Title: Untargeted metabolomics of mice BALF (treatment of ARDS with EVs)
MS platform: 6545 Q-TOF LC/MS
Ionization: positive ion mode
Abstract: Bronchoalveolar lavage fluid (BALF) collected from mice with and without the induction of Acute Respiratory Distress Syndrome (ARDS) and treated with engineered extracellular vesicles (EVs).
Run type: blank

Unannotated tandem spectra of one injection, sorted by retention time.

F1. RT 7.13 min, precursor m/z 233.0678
129.022 100
84.960 90
70.979 82
214.943 69
147.097 63
152.921 52
233.070 52
187.065 48
136.930 41
175.060 39
182.966 37
170.917 36
93.066 36
178.999 30

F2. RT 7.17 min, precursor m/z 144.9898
84.960 100
56.964 39
98.986 29
112.989 27
68.983 24
87.945 23
88.953 20
82.938 19
113.022 16
71.050 13
72.937 12
67.934 12
60.936 11
68.999 11

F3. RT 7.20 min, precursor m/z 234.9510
188.944 100
84.961 95
198.904 51
217.011 49
216.938 47
231.107 44
128.952 43
119.051 43
126.941 42
216.916 42
95.083 35
170.931 32
184.885 32
190.978 31

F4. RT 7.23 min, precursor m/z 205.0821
205.082 100
187.000 98
172.985 82
154.973 14
173.961 13
187.089 6
160.079 6
173.027 4
133.825 4
158.991 3
190.996 3

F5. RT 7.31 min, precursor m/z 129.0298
97.003 100
56.942 90
68.981 49
100.932 43
84.960 38
72.936 35
83.008 18
76.997 17
79.010 16
107.016 15
92.993 14
81.965 11
56.966 11
84.010 9

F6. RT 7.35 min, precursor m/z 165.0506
88.968 100
100.931 75
68.982 53
101.009 49
86.952 42
56.942 30
103.015 13
84.960 12
132.900 5
104.992 5
117.028 5
57.019 5
107.937 4
130.943 4

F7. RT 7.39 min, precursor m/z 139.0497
139.053 100
107.028 51
121.043 40
120.978 19
121.010 17
102.970 12
84.958 12
71.955 9
125.932 8
123.041 7
88.952 6
115.966 5
106.959 5
77.015 4

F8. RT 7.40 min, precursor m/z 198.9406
84.960 100
150.961 32
88.953 32
166.958 27
180.975 23
120.953 21
150.999 21
136.983 20
134.934 16
163.026 15
181.008 13
139.967 13
154.919 11
90.965 11

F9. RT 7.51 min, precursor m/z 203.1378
152.979 100
166.994 22
170.990 20
122.967 19
136.985 16
120.951 11
138.962 9
61.038 6
84.959 6
60.043 6
58.063 5
180.095 4
114.960 4
160.113 4

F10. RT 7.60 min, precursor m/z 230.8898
230.888 100
198.985 79
198.938 32
198.959 32
213.004 25
186.894 20
170.992 19
194.933 18
208.158 14
180.972 13
221.879 13
156.887 13
166.956 12
183.063 10

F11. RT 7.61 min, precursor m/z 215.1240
215.124 100
182.936 13
196.985 8
196.954 6
150.942 6
182.901 5
178.975 5
136.929 2
164.941 2
170.917 2
158.918 2
196.920 2
178.933 2
183.036 2

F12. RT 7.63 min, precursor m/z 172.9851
124.964 100
108.975 57
94.960 33
106.953 25
154.975 24
128.950 20
141.004 20
129.013 16
140.956 15
152.090 14
96.963 13
136.952 13
123.020 11
64.935 9

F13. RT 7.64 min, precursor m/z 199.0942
199.094 100
167.052 10
166.982 10
85.065 6
180.979 5
134.958 5
154.973 5
183.879 5
150.905 4
90.972 4
191.975 4
181.125 4
162.990 3
181.023 3

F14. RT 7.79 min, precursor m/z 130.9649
84.959 100
130.965 64
86.971 17
72.987 7
73.000 6

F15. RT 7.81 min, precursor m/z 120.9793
84.960 100
102.971 94
88.967 42
93.013 40
88.952 39
103.005 34
120.979 21
72.938 12
104.991 11
103.943 11
75.002 8
103.034 7
88.931 4
86.950 4

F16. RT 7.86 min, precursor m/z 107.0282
75.001 100
59.008 47
78.983 12
89.017 6

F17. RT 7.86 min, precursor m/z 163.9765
131.951 100
163.977 97
132.958 42
101.939 20
148.102 16
117.970 16
113.938 16
132.027 14
133.033 13
103.957 11
84.959 11
133.964 10
88.965 10
129.058 10

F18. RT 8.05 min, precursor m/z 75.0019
75.003 100
65.977 29
60.467 22
65.038 6
69.981 3
55.294 2

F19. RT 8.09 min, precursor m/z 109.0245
109.026 100
79.012 48
92.985 43
84.960 37
92.999 21
91.017 16
72.042 10
76.927 10
94.932 10
89.014 9
89.980 7

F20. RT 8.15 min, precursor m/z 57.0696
56.965 100
57.070 48
55.934 18
56.941 15
57.034 4
57.323 2
57.175 2
57.000 1

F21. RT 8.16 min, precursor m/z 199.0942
199.095 100
167.048 22
180.971 19
166.985 13
168.982 8
166.954 8
166.939 7
167.028 6
134.964 6
154.081 6
167.959 6
181.028 6
90.973 6
70.981 5

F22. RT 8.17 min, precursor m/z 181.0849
116.986 100
149.010 95
181.083 31
84.960 21
130.965 10
162.992 7

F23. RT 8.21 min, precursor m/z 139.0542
139.053 100
107.028 79
121.045 59
88.951 22
120.979 20
106.958 15
120.951 12
102.971 11
110.994 11
121.004 10
103.014 9
115.969 8
121.016 6
110.970 5

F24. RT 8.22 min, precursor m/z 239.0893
174.930 100
84.960 100
188.913 96
203.135 82
79.054 79
160.939 70
60.041 56
192.961 56
142.982 55
187.018 55
194.931 54
191.037 53
188.980 50
150.951 43

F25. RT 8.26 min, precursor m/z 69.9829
70.065 100
70.347 30

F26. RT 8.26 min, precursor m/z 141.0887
141.088 100
109.023 40
123.001 11
108.979 10
95.083 9
117.936 8
97.971 8
110.989 5
109.064 4
97.002 4
112.992 4
108.958 3
96.889 2
123.078 2

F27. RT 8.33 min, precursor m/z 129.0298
129.030 100
100.932 37
97.005 12
84.959 5
72.937 4
83.010 3
92.882 1
69.070 1

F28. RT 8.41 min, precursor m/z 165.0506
88.968 100
100.932 69
56.942 58
68.982 46
101.008 41
86.953 40
103.014 10
84.958 8
116.993 8
132.957 6
57.018 6
147.041 5
117.030 5
133.023 3

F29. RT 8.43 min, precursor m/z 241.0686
196.105 100
58.065 94
184.983 85
208.909 70
190.939 61
178.975 52
119.080 50
162.970 49
222.945 47
177.027 39
84.959 38
188.907 37
192.971 34
88.980 26

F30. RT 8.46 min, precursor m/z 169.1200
119.009 100
88.999 36
133.025 35
151.036 14
103.014 13
104.928 7
169.119 6
120.975 6
60.984 5
127.071 5
84.960 4
86.954 4
137.018 4
60.938 4
